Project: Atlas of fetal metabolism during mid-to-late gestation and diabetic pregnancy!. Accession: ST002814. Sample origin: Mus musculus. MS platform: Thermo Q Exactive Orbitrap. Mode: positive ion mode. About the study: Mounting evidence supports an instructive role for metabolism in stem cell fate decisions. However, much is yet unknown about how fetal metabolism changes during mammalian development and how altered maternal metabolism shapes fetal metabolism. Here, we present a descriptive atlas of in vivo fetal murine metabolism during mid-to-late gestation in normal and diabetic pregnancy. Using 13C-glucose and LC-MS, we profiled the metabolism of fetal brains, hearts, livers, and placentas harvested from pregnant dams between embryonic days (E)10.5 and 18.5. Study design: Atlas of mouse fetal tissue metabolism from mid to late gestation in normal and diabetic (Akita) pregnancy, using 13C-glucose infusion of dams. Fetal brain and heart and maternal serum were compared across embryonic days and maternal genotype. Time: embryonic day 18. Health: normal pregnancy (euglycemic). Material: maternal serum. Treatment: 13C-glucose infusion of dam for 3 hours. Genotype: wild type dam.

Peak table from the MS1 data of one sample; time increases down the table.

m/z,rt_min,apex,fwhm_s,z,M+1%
268.1028,3.53,5.8e4,39,-,-
253.0241,3.53,3.2e4,23,-,-
197.0680,3.53,2.9e4,20,-,-
231.0426,3.53,2.9e4,23,-,-
244.1169,3.53,1.9e4,89,-,-
135.0254,3.53,1.8e4,16,-,-
255.1215,3.53,1.6e4,42,-,-
620.3144,3.53,1.6e4,13,-,-
369.0170,3.53,1.5e4,13,-,-
364.0901,3.53,1.4e4,20,-,-
145.0490,3.53,1.2e4,13,-,-
257.1120,3.58,5.0e4,39,-,-
88.0218,3.58,3.3e4,35,-,-
234.1496,3.58,3.0e4,45,-,-
273.9533,3.58,2.1e4,26,-,-
262.1921,3.58,1.8e4,48,-,-
267.0963,3.58,1.7e4,33,-,-
469.0665,3.58,1.5e4,26,-,-
191.0477,3.58,1.3e4,32,-,-
339.0605,3.58,1.3e4,16,-,-
227.2109,3.58,1.2e4,39,-,-
258.1073,3.64,8.5e4,39,-,-
200.1638,3.64,7.8e4,39,-,-
342.2006,3.64,4.0e4,108,-,-
380.0714,3.64,3.1e4,35,-,-
217.0811,3.64,3.0e4,74,-,-
229.2347,3.64,2.7e4,48,-,-
133.9848,3.64,2.0e4,26,-,-
227.1015,3.64,1.9e4,55,-,-
134.0312,3.64,1.6e4,23,-,-
415.2093,3.64,1.5e4,55,-,-
315.0785,3.64,1.3e4,23,-,-
124.0391,3.69,8.5e4,39,-,-
242.1126,3.69,7.9e4,38,-,-
213.0514,3.69,6.9e4,35,-,-
245.0258,3.69,5.3e4,23,-,-
240.0703,3.69,4.3e4,33,-,-
276.1794,3.69,4.0e4,96,-,-
133.9866,3.69,2.1e4,20,-,-
391.9587,3.69,2.0e4,55,-,-
318.9374,3.69,1.5e4,26,-,-
262.1426,3.69,1.3e4,42,-,-
160.0598,3.69,1.1e4,20,-,-
178.1068,3.69,1.1e4,26,-,-
225.1224,3.69,1.1e4,16,-,-
126.0659,3.75,4.9e4,42,-,-
384.1781,3.75,4.7e4,42,-,-
245.1486,3.75,4.3e4,105,-,-
162.0543,3.75,3.2e4,41,-,-
271.0917,3.75,2.7e4,32,-,-
293.2572,3.75,2.0e4,39,-,-
267.0075,3.75,1.7e4,22,-,-
197.1278,3.75,1.5e4,35,-,-
217.1787,3.75,1.2e4,26,-,-
146.0806,3.80,1.4e5,114,-,-
139.0419,3.80,7.7e4,35,-,-
250.1275,3.80,4.8e4,45,-,-
90.0552,3.80,4.0e4,61,-,-
371.1580,3.80,2.8e4,29,-,-
158.1095,3.80,2.7e4,19,-,-
256.1474,3.80,2.1e4,32,-,-
195.0742,3.80,1.6e4,73,-,-
236.1116,3.80,1.5e4,51,-,-
301.1746,3.80,1.2e4,16,-,-
210.1329,3.85,2.3e5,35,1,9
218.1378,3.85,1.8e5,45,1,17
168.0317,3.85,7.7e4,32,-,-
114.0616,3.85,5.5e4,16,-,-
186.0753,3.85,4.2e4,41,-,-
182.1016,3.85,4.2e4,35,-,-
328.1374,3.85,4.1e4,48,-,-
215.1381,3.85,3.5e4,67,-,-
215.1017,3.85,3.3e4,73,-,-
136.0613,3.85,3.3e4,48,-,-
101.0710,3.85,3.1e4,228,-,-
179.0906,3.85,2.8e4,38,-,-
234.9817,3.85,1.9e4,22,-,-
452.3194,3.85,1.5e4,80,-,-
276.1250,3.85,1.5e4,23,-,-
241.1535,3.90,1.3e5,192,-,-
115.0864,3.90,1.1e5,19,-,-
176.0911,3.90,9.8e4,58,-,-
171.0757,3.90,8.4e4,45,-,-
114.0992,3.90,6.6e4,22,-,-
114.0493,3.90,3.4e4,25,-,-
114.0715,3.90,2.6e4,32,-,-
143.0696,3.90,2.6e4,44,-,-
334.1574,3.90,2.4e4,32,-,-
190.0139,3.90,2.2e4,38,-,-
165.0752,3.90,2.0e4,38,-,-
395.3361,3.90,2.0e4,16,-,-
183.0410,3.90,1.9e4,57,-,-
186.1062,3.90,1.7e4,70,-,-
166.1063,3.96,3.6e5,22,1,8
325.1524,3.96,1.7e5,28,1,14
227.1240,3.96,1.3e5,22,-,-
115.0631,3.96,1.1e5,32,-,-
146.1170,3.96,8.7e4,41,-,-
300.1192,3.96,7.8e4,48,-,-
136.0477,3.96,6.4e4,32,-,-
158.0949,3.96,6.4e4,41,-,-
113.0597,3.96,4.8e4,35,-,-
174.0576,3.96,4.7e4,64,-,-
158.1104,3.96,4.4e4,32,-,-
175.1072,3.96,3.1e4,51,-,-
218.1013,3.96,2.8e4,61,-,-
171.0622,3.96,2.7e4,28,-,-
181.0852,3.96,2.6e4,41,-,-
158.1299,3.96,2.6e4,19,-,-
163.0418,3.96,1.8e4,32,-,-
166.0609,4.01,2.3e5,16,1,11
149.0803,4.01,2.0e5,28,-,-
200.2365,4.01,1.5e5,32,1,15
114.0789,4.01,1.4e5,28,-,-
103.0542,4.01,9.6e4,13,-,-
212.0586,4.01,8.6e4,25,-,-
237.0860,4.01,8.1e4,22,-,-
199.1558,4.01,7.6e4,22,2,24
114.0702,4.01,7.1e4,32,-,-
214.0499,4.01,6.8e4,22,-,-
166.0990,4.01,6.7e4,25,-,-
166.1136,4.01,6.0e4,22,-,-
141.0467,4.01,5.5e4,38,-,-
114.0694,4.01,5.5e4,28,-,-
141.1098,4.01,5.1e4,32,-,-
142.0627,4.01,3.5e4,32,-,-
185.0566,4.01,3.0e4,38,-,-
114.0598,4.01,2.8e4,28,-,-
544.1720,4.01,2.8e4,19,-,-
339.1394,4.01,2.6e4,19,-,-
259.0524,4.01,2.4e4,54,-,-
652.3726,4.01,2.1e4,25,-,-
152.0371,4.01,2.0e4,19,-,-
136.0865,4.01,2.0e4,19,-,-
401.0757,4.01,1.8e4,25,-,-
355.0917,4.01,1.8e4,25,-,-
276.1427,4.01,1.7e4,25,-,-
258.1325,4.01,1.7e4,51,-,-
230.0239,4.01,1.6e4,13,-,-
329.1410,4.01,1.6e4,22,-,-
211.9955,4.01,1.6e4,16,-,-
352.1961,4.01,1.5e4,16,-,-
257.1678,4.01,1.3e4,45,-,-
114.0550,4.06,3.7e5,38,1,7
166.0277,4.06,3.4e5,16,1,8
166.1422,4.06,3.1e5,25,1,9
181.0521,4.06,2.7e5,32,1,8
294.1533,4.06,1.4e5,32,1,32
148.1326,4.06,1.2e5,22,-,-
114.0331,4.06,1.0e5,32,-,-
212.0104,4.06,8.8e4,51,-,-
138.0545,4.06,8.5e4,35,-,-
419.2038,4.06,7.6e4,28,1,26
346.1302,4.06,7.2e4,22,-,-
158.1382,4.06,6.7e4,25,-,-
158.0633,4.06,6.5e4,25,-,-
158.1238,4.06,4.9e4,28,-,-
166.0558,4.06,4.7e4,19,-,-
95.0605,4.06,4.2e4,38,-,-
120.0449,4.06,4.2e4,22,-,-
143.1175,4.06,4.2e4,32,-,-
314.1580,4.06,3.7e4,25,-,-
170.0917,4.06,3.5e4,35,-,-
120.1153,4.06,3.5e4,22,-,-
212.1078,4.06,3.2e4,48,-,-
447.3566,4.06,3.2e4,25,-,-
416.0259,4.06,2.1e4,45,-,-
316.1603,4.06,2.0e4,76,-,-
158.1257,4.06,1.9e4,22,-,-
316.1351,4.06,1.8e4,32,-,-
254.1221,4.06,1.7e4,25,-,-
131.0699,4.06,1.6e4,54,-,-
413.1215,4.06,1.4e4,19,-,-
331.1635,4.11,3.6e5,19,1,23
214.1371,4.11,3.6e5,32,-,-
226.0813,4.11,2.6e5,35,1,9
188.0674,4.11,2.1e5,25,1,12
298.1132,4.11,1.5e5,35,1,14
167.0829,4.11,1.4e5,22,-,-
404.2162,4.11,1.3e5,28,1,23
210.0494,4.11,1.3e5,28,-,-
149.0593,4.11,1.2e5,22,-,-
212.1283,4.11,1.1e5,70,-,-
114.0796,4.11,1.1e5,28,-,-
211.1273,4.11,8.2e4,35,-,-
212.0837,4.11,8.1e4,133,-,-
338.0854,4.11,7.7e4,41,-,-
118.0650,4.11,7.0e4,25,-,-
300.1732,4.11,6.9e4,35,-,-
131.0488,4.11,6.5e4,25,-,-
117.1021,4.11,5.1e4,35,-,-
190.0856,4.11,4.7e4,25,-,-
244.0624,4.11,4.3e4,28,-,-
472.1793,4.11,4.2e4,16,-,-
227.1379,4.11,4.1e4,57,-,-
174.0754,4.11,4.0e4,95,-,-
266.1392,4.11,3.3e4,22,-,-
77.0382,4.11,3.3e4,19,-,-
425.2238,4.11,3.1e4,38,-,-
207.1123,4.11,3.0e4,22,-,-
